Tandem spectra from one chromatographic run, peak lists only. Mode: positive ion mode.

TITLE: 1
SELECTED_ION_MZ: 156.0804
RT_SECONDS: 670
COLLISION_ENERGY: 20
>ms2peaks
83.064 | 21
98.979 | 56
110.075 | 100
116.990 | 27
135.001 | 20

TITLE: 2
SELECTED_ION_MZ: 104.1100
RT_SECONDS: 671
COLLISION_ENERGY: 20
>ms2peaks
104.111 | 100

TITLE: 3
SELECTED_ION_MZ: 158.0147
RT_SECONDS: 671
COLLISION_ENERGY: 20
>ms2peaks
98.979 | 100
110.075 | 78
116.990 | 34

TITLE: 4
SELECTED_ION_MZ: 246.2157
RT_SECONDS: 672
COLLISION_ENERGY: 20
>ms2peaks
88.079 | 21
228.201 | 23
246.212 | 100

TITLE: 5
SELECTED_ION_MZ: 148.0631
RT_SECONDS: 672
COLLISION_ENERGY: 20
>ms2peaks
84.048 | 100
102.059 | 21

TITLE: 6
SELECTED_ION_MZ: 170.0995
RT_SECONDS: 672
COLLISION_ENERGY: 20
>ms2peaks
83.064 | 18
96.072 | 22
109.080 | 14
124.091 | 100
170.097 | 15

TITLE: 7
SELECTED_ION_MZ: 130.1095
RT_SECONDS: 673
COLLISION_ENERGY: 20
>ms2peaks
71.063 | 100

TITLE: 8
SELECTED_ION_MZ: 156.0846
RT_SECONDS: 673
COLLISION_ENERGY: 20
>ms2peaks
83.064 | 28
98.979 | 58
110.075 | 100
116.990 | 19

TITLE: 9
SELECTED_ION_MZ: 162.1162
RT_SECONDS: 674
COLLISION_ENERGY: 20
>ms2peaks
162.116 | 100

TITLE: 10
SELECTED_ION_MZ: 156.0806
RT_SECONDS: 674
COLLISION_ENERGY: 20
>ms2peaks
83.064 | 17
93.048 | 14
98.979 | 52
110.075 | 100
116.991 | 15

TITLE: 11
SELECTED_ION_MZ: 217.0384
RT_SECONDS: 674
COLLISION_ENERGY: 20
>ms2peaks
98.979 | 100
116.990 | 40

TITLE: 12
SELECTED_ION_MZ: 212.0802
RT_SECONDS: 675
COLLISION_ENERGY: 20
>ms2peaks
98.979 | 100

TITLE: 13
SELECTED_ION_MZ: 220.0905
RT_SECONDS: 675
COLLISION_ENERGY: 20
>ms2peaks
98.979 | 100

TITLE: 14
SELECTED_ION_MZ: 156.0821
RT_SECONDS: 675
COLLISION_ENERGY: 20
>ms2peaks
83.063 | 18
93.048 | 13
98.979 | 40
110.075 | 100
116.991 | 14

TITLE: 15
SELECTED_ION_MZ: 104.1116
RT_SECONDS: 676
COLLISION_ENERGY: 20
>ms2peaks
104.111 | 100

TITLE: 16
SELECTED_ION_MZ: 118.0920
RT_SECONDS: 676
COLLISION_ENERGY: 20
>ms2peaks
118.090 | 100

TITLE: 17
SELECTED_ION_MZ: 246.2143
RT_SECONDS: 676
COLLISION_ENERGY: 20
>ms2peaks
70.068 | 20
88.079 | 24
246.212 | 100

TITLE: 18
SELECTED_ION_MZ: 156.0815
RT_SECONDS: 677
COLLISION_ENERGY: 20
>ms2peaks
82.056 | 9
83.063 | 19
95.063 | 13
98.979 | 23
110.075 | 100
116.990 | 15

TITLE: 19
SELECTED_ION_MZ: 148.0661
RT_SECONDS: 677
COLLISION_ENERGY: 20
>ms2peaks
84.047 | 100
102.058 | 20

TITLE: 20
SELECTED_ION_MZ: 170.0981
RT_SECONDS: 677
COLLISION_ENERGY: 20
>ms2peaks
83.064 | 18
96.072 | 26
109.080 | 28
124.091 | 100

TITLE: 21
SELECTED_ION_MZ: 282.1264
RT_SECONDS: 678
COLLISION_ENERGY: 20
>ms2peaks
262.133 | 100

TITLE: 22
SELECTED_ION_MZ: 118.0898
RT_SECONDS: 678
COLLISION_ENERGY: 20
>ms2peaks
118.090 | 100

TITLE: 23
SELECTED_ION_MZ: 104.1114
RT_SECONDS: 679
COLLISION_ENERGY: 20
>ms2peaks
104.111 | 100

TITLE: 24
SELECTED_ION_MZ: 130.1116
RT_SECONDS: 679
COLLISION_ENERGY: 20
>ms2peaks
71.063 | 100

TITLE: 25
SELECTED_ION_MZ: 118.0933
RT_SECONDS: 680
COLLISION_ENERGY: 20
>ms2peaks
118.090 | 100

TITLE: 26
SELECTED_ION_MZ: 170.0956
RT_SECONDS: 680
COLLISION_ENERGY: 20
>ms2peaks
83.064 | 22
96.072 | 18
109.080 | 14
124.091 | 100
170.097 | 16

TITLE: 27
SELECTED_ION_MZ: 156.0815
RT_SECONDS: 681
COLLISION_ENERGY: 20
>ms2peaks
82.055 | 10
83.063 | 16
93.048 | 12
95.065 | 7
98.979 | 14
110.075 | 100
116.990 | 8
156.082 | 11

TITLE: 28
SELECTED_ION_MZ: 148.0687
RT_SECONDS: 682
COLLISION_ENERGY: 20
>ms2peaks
84.048 | 100
102.058 | 18

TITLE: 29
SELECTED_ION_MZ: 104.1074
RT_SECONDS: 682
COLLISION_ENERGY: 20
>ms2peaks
104.111 | 100

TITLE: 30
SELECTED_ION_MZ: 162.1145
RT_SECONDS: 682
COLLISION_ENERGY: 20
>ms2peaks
162.117 | 100

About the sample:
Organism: Homo sapiens
MS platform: Bruker Impact II QqTOF
Sample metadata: clinical group: compensated NAFLD-related cirrhosis; material: serum; method: HILIC; SeQuant ZIC-pHILIC Column; Bruker Impact II QqTOF; chromatography: HILIC; SeQuant ZIC-pHILIC Column
Title: Cirrhosis-related metabolomics study
